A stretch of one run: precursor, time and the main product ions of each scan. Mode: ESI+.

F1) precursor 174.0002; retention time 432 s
[(116.9663; 168) (117.9663; 54) (130.9820; 89) (131.9535; 83) (131.9816; 78) (132.0809; 54) (145.9970; 74) (159.0134; 165) (159.9849; 138) (160.0137; 999)]

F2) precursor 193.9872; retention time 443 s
[(58.0653; 461) (135.0441; 999) (149.0600; 555) (152.0711; 380) (152.1073; 360) (165.9876; 362) (166.0871; 391) (166.1230; 558) (176.0707; 403) (176.1073; 474)]

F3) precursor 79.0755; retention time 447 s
[(61.0108; 340) (62.0186; 82) (62.9901; 36) (63.9979; 999)]

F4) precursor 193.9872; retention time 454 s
[(58.0653; 510) (82.0936; 290) (90.9709; 277) (112.9416; 316) (135.0440; 734) (149.0600; 487) (152.0707; 392) (166.0868; 387) (166.1227; 478) (176.1072; 999)]

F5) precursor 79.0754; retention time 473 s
[(61.0108; 340) (62.0186; 83) (62.9901; 36) (63.9979; 999)]

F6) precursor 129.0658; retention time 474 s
[(55.0545; 352) (57.0338; 202) (69.0700; 294) (73.0753; 231) (83.0494; 426) (83.0857; 204) (84.0891; 233) (86.0967; 318) (111.0441; 257) (129.0655; 999)]

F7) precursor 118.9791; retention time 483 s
[(56.9425; 32) (72.9372; 45) (79.0543; 26) (90.9479; 85) (91.0544; 999) (104.9636; 120) (117.0700; 28)]

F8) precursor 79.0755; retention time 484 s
[(61.0108; 348) (62.0187; 83) (62.9901; 37) (63.9979; 999)]

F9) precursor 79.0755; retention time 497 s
[(61.0109; 342) (62.0187; 85) (62.9901; 36) (63.9979; 999)]

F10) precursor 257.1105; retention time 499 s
[(180.0633; 999) (197.0899; 286) (257.1113; 124)]

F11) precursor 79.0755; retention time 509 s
[(61.0109; 342) (62.0187; 82) (62.9901; 36) (63.9979; 999)]

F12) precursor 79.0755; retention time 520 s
[(61.0108; 342) (62.0187; 87) (62.9901; 35) (63.9979; 999)]

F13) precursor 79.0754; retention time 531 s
[(61.0108; 345) (62.0186; 83) (62.9901; 35) (63.9979; 999)]

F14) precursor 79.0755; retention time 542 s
[(61.0108; 350) (62.0186; 86) (62.9901; 36) (63.9979; 999)]

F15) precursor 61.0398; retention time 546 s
[(52.0765; 7) (61.0399; 999)]

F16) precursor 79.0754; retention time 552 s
[(61.0108; 340) (62.0186; 84) (62.9901; 36) (63.9979; 999)]

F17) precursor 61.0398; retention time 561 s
[(61.0109; 282) (61.0287; 242) (61.0399; 945) (61.0650; 999) (61.0844; 387)]

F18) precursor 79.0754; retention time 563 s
[(61.0108; 354) (62.0186; 85) (62.9901; 37) (63.9978; 999)]

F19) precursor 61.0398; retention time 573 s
[(61.0109; 270) (61.0287; 176) (61.0399; 999) (61.0650; 955) (61.0844; 374)]

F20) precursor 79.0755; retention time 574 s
[(61.0108; 352) (62.0187; 82) (62.9901; 37) (63.9979; 999)]

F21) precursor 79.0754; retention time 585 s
[(61.0108; 338) (62.0186; 81) (62.9901; 37) (63.9979; 999)]

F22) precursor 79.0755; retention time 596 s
[(61.0108; 335) (62.0186; 85) (62.9901; 37) (63.9978; 999)]

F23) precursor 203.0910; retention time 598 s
[(55.0545; 119) (57.0337; 205) (83.0493; 183) (101.0599; 716) (111.0442; 999) (129.0547; 652) (147.0653; 140) (157.0859; 55) (175.0757; 58) (203.0915; 528)]

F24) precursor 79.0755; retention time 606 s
[(61.0108; 344) (62.0186; 84) (62.9901; 36) (63.9979; 999)]

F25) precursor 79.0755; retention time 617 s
[(61.0108; 349) (62.0186; 85) (62.9901; 38) (63.9979; 999)]

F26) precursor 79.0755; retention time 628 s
[(61.0108; 345) (62.0187; 84) (62.9901; 36) (63.9979; 999)]

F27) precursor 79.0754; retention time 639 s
[(61.0108; 340) (62.0187; 84) (62.9901; 37) (63.9979; 999)]

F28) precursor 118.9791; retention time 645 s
[(79.0544; 24) (90.9479; 40) (91.0544; 999) (104.9635; 60) (117.0700; 45)]

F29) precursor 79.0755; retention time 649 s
[(61.0108; 345) (62.0186; 84) (62.9901; 36) (63.9978; 999)]

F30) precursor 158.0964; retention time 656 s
[(57.0701; 7) (58.0653; 10) (88.0758; 7) (102.0915; 17) (102.1278; 12) (130.0736; 5) (158.0966; 999)]

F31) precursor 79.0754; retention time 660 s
[(61.0108; 352) (62.0186; 88) (62.9901; 36) (63.9979; 999)]

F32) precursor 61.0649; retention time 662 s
[(61.0109; 226) (61.0287; 81) (61.0399; 581) (61.0650; 999) (61.0844; 257)]

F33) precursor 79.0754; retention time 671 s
[(61.0108; 352) (62.0187; 84) (62.9901; 37) (63.9979; 999)]

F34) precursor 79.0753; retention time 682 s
[(61.0108; 349) (62.0187; 81) (62.9901; 37) (63.9979; 999)]

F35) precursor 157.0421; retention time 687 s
[(91.0543; 8) (92.0576; 10) (119.0686; 236) (120.0763; 335) (129.0280; 11) (157.0422; 999)]

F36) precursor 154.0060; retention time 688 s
[(91.0543; 41) (118.0652; 675) (119.0730; 999)]

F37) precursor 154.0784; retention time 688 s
[(91.0543; 38) (118.0652; 678) (119.0730; 999)]

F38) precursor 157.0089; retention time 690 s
[(91.0543; 24) (92.0576; 32) (119.0686; 698) (120.0764; 999) (129.0280; 30) (157.0097; 640)]

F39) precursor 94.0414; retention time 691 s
[(55.0181; 6) (65.0387; 23) (66.0466; 174) (92.0578; 8) (94.0415; 999)]

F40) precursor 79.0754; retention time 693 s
[(61.0108; 341) (62.0186; 87) (62.9901; 38) (63.9978; 999)]

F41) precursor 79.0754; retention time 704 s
[(61.0108; 350) (62.0186; 80) (62.9901; 36) (63.9979; 999)]

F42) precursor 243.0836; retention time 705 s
[(105.0336; 27) (171.0629; 156) (180.0632; 999) (197.0896; 282) (243.0838; 556)]

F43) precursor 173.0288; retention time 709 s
[(101.0598; 27) (111.0441; 67) (116.9662; 57) (129.0546; 24) (130.9819; 92) (144.9976; 91) (155.0704; 64) (156.9976; 57) (159.0132; 999) (173.0290; 121)]

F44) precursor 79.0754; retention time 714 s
[(61.0108; 341) (62.0186; 83) (62.9901; 35) (63.9978; 999)]

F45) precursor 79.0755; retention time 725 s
[(61.0109; 337) (62.0187; 84) (62.9901; 36) (63.9979; 999)]

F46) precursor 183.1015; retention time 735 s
[(95.0857; 261) (99.0442; 207) (109.0649; 143) (109.1014; 143) (123.0806; 698) (137.0963; 519) (141.0912; 315) (155.1068; 147) (165.0912; 448) (183.1015; 999)]

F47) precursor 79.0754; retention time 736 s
[(61.0108; 342) (62.0187; 84) (62.9901; 38) (63.9979; 999)]

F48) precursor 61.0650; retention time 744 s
[(61.0109; 195) (61.0399; 384) (61.0650; 999) (61.0843; 210)]

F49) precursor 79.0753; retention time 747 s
[(61.0108; 346) (62.0186; 85) (62.9901; 36) (63.9978; 999)]

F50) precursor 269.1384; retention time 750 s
[(123.0806; 95) (125.0598; 157) (165.0912; 191) (181.0849; 82) (187.1120; 75) (191.1067; 79) (205.1225; 85) (209.1176; 91) (251.1275; 84) (269.1362; 999)]

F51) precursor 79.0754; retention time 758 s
[(61.0108; 341) (62.0186; 87) (62.9901; 35) (63.9979; 999)]

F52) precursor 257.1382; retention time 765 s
[(101.0598; 635) (111.0441; 430) (111.0806; 598) (113.0598; 999) (151.1120; 265) (175.1119; 363) (193.1225; 763) (211.1125; 340) (221.1176; 390) (229.1223; 346)]

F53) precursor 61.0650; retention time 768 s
[(61.0109; 194) (61.0399; 410) (61.0650; 999) (61.0843; 201)]

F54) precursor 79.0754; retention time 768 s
[(61.0108; 353) (62.0186; 86) (62.9901; 37) (63.9979; 999)]

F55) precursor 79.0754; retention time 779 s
[(61.0108; 349) (62.0187; 85) (62.9901; 37) (63.9979; 999)]

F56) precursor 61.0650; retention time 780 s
[(61.0109; 184) (61.0399; 394) (61.0650; 999) (61.0843; 209)]

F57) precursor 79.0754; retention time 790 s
[(61.0108; 345) (62.0186; 84) (62.9901; 37) (63.9979; 999)]

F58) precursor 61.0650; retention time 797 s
[(61.0109; 164) (61.0399; 362) (61.0650; 999) (61.0843; 188)]

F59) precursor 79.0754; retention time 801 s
[(61.0108; 350) (62.0187; 82) (62.9901; 36) (63.9979; 999)]

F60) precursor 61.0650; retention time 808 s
[(61.0109; 151) (61.0399; 344) (61.0650; 999) (61.0843; 163)]

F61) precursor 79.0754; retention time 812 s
[(61.0108; 352) (62.0186; 81) (62.9901; 38) (63.9979; 999)]

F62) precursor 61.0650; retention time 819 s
[(61.0109; 103) (61.0399; 322) (61.0650; 999) (61.0843; 135)]

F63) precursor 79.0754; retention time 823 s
[(61.0108; 343) (62.0187; 81) (62.9901; 37) (63.9979; 999)]

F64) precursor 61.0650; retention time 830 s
[(61.0109; 127) (61.0399; 337) (61.0650; 999) (61.0872; 6)]

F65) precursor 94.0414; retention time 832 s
[(55.0181; 5) (65.0387; 22) (66.0466; 177) (92.0578; 7) (94.0415; 999)]

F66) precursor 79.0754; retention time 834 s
[(61.0108; 344) (62.0186; 86) (62.9901; 34) (63.9979; 999)]

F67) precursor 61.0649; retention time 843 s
[(61.0109; 137) (61.0399; 315) (61.0650; 999) (61.0843; 133)]

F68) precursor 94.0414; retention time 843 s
[(55.0182; 7) (65.0388; 23) (66.0466; 182) (92.0577; 8) (94.0415; 999)]

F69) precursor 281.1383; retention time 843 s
[(109.0650; 184) (111.0442; 149) (175.1119; 164) (193.1223; 110) (217.1225; 206) (221.1174; 167) (223.0948; 106) (235.1331; 255) (263.1277; 244) (281.1369; 999)]

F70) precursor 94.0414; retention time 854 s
[(55.0181; 7) (65.0388; 22) (66.0466; 179) (92.0578; 10) (94.0415; 999)]

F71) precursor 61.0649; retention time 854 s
[(61.0109; 114) (61.0399; 286) (61.0650; 999)]

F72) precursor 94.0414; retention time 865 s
[(55.0181; 6) (65.0388; 21) (66.0466; 172) (92.0577; 12) (94.0415; 999)]

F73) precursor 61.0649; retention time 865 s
[(61.0109; 103) (61.0399; 291) (61.0650; 999)]

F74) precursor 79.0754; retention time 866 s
[(61.0108; 344) (62.0186; 85) (62.9901; 35) (63.9979; 999)]

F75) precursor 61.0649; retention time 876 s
[(61.0109; 102) (61.0399; 270) (61.0650; 999) (61.0872; 5)]

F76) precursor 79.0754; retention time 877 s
[(61.0108; 341) (62.0186; 84) (62.9901; 37) (63.9979; 999)]

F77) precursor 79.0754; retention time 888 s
[(61.0108; 348) (62.0186; 86) (62.9901; 35) (63.9979; 999)]

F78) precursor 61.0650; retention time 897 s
[(61.0109; 102) (61.0399; 254) (61.0650; 999) (61.0872; 6)]

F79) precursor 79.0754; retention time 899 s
[(61.0108; 343) (62.0186; 87) (62.9901; 37) (63.9979; 999)]

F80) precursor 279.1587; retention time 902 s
[(123.0806; 167) (135.0806; 275) (137.0963; 249) (191.1424; 145) (215.1432; 212) (219.1382; 140) (233.1536; 240) (243.1380; 195) (261.1483; 339) (279.1576; 999)]

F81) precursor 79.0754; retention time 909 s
[(61.0108; 343) (62.0187; 88) (62.9901; 37) (63.9979; 999)]

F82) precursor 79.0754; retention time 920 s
[(61.0108; 341) (62.0187; 85) (62.9901; 37) (63.9979; 999)]

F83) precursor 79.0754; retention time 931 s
[(61.0108; 349) (62.0186; 86) (62.9901; 36) (63.9979; 999)]

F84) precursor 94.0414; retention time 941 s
[(53.0388; 11) (65.0388; 22) (66.0465; 182) (92.0577; 13) (94.0415; 999)]

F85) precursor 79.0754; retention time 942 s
[(61.0108; 349) (62.0186; 86) (62.9901; 37) (63.9978; 999)]

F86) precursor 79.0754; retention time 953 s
[(61.0108; 345) (62.0187; 88) (62.9901; 36) (63.9979; 999)]

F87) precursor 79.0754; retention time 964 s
[(61.0108; 345) (62.0187; 84) (62.9901; 36) (63.9979; 999)]

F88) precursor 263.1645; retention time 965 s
[(121.1014; 114) (123.0806; 80) (159.1172; 74) (175.1119; 73) (203.1433; 145) (217.1225; 94) (217.1588; 147) (227.1431; 81) (245.1537; 207) (263.1627; 999)]

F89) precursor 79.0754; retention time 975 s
[(61.0108; 340) (62.0186; 81) (62.9901; 38) (63.9978; 999)]

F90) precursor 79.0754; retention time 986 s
[(61.0108; 336) (62.0187; 84) (62.9901; 35) (63.9979; 999)]

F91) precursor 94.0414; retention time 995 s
[(53.0389; 9) (65.0388; 21) (66.0466; 181) (92.0577; 16) (94.0415; 999)]

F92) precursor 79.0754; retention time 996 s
[(61.0108; 349) (62.0187; 86) (62.9901; 37) (63.9979; 999)]

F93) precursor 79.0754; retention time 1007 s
[(61.0108; 350) (62.0186; 84) (62.9901; 36) (63.9979; 999)]

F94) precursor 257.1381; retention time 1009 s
[(95.0857; 597) (183.1169; 664) (197.1328; 967) (211.1122; 900) (211.1484; 999) (229.1587; 637) (239.1069; 597) (239.1427; 951) (239.1796; 744) (257.1343; 842)]

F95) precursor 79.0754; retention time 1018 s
[(61.0108; 354) (62.0187; 83) (62.9901; 37) (63.9979; 999)]

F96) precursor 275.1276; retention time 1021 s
[(105.0336; 852) (133.1011; 145) (155.0704; 328) (187.1123; 141) (215.1069; 747) (229.1587; 202) (243.1017; 235) (257.1537; 254) (257.1902; 176) (275.1264; 999)]

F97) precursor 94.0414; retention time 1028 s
[(55.0181; 5) (65.0387; 21) (66.0466; 190) (92.0577; 8) (94.0415; 999)]

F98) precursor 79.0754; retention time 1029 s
[(61.0108; 352) (62.0187; 85) (62.9901; 37) (63.9979; 999)]

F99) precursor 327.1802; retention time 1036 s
[(147.1169; 74) (157.1016; 27) (175.1120; 243) (203.1068; 812) (207.1382; 44) (217.1223; 48) (231.1017; 117) (235.1330; 216) (263.1278; 202) (327.1773; 999)]

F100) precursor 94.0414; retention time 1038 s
[(55.0181; 7) (65.0388; 22) (66.0466; 186) (92.0577; 13) (94.0415; 999)]

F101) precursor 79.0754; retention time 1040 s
[(61.0108; 344) (62.0186; 86) (62.9901; 35) (63.9979; 999)]

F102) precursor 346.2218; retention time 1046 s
[(109.1013; 511) (119.0855; 475) (161.0967; 480) (290.9182; 684) (328.1911; 999)]

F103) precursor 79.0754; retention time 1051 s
[(61.0108; 351) (62.0186; 85) (62.9901; 37) (63.9979; 999)]

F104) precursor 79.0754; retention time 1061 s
[(61.0108; 341) (62.0186; 87) (62.9901; 34) (63.9978; 999)]

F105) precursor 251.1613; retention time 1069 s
[(81.0701; 143) (95.0857; 179) (98.9844; 198) (107.0857; 132) (109.1014; 156) (121.1014; 174) (135.1171; 141) (163.1120; 127) (233.1537; 131) (251.1629; 999)]

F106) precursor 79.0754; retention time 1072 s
[(61.0108; 348) (62.0186; 84) (62.9901; 38) (63.9979; 999)]

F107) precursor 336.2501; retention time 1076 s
[(109.1014; 8) (111.0055; 39) (112.0087; 8) (247.2032; 52) (248.2068; 282) (274.2223; 95) (290.2184; 41) (318.2124; 386) (336.2509; 999)]

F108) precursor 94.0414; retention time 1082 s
[(53.0389; 6) (65.0387; 24) (66.0466; 175) (92.0578; 12) (94.0415; 999)]

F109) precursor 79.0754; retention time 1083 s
[(61.0108; 352) (62.0186; 84) (62.9901; 37) (63.9979; 999)]

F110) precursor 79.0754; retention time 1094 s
[(61.0108; 339) (62.0186; 85) (62.9901; 35) (63.9978; 999)]

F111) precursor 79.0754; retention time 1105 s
[(61.0108; 346) (62.0186; 85) (62.9901; 36) (63.9979; 999)]

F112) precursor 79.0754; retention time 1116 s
[(61.0108; 345) (62.0187; 85) (62.9901; 35) (63.9979; 999)]

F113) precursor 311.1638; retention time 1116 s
[(57.0702; 221) (69.0700; 255) (81.0700; 227) (95.0857; 364) (109.1014; 373) (121.1013; 228) (135.1169; 271) (248.2091; 272) (251.1433; 409) (311.1624; 999)]

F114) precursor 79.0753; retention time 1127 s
[(61.0108; 340) (62.0186; 82) (62.9901; 34) (63.9979; 999)]

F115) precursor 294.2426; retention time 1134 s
[(57.0701; 273) (71.0856; 575) (81.0700; 252) (95.0858; 243) (99.0806; 733) (151.1118; 373) (161.1326; 320) (179.1432; 626) (277.2165; 476) (294.2407; 999)]

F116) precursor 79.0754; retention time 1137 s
[(61.0108; 342) (62.0186; 84) (62.9901; 37) (63.9979; 999)]

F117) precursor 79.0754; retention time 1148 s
[(61.0108; 346) (62.0187; 84) (62.9901; 34) (63.9979; 999)]

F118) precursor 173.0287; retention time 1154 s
[(111.0443; 32) (116.9664; 50) (130.9821; 97) (131.0856; 30) (144.9977; 92) (145.1015; 32) (155.0706; 44) (156.9978; 66) (159.0134; 999) (173.0291; 268)]

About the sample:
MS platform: Q Exactive HF
Material: river surface water
Extract: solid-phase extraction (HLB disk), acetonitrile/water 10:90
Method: LC-HRMS Q Exactive HF, positive mode
Setting: river, Luxembourg monitoring
Project: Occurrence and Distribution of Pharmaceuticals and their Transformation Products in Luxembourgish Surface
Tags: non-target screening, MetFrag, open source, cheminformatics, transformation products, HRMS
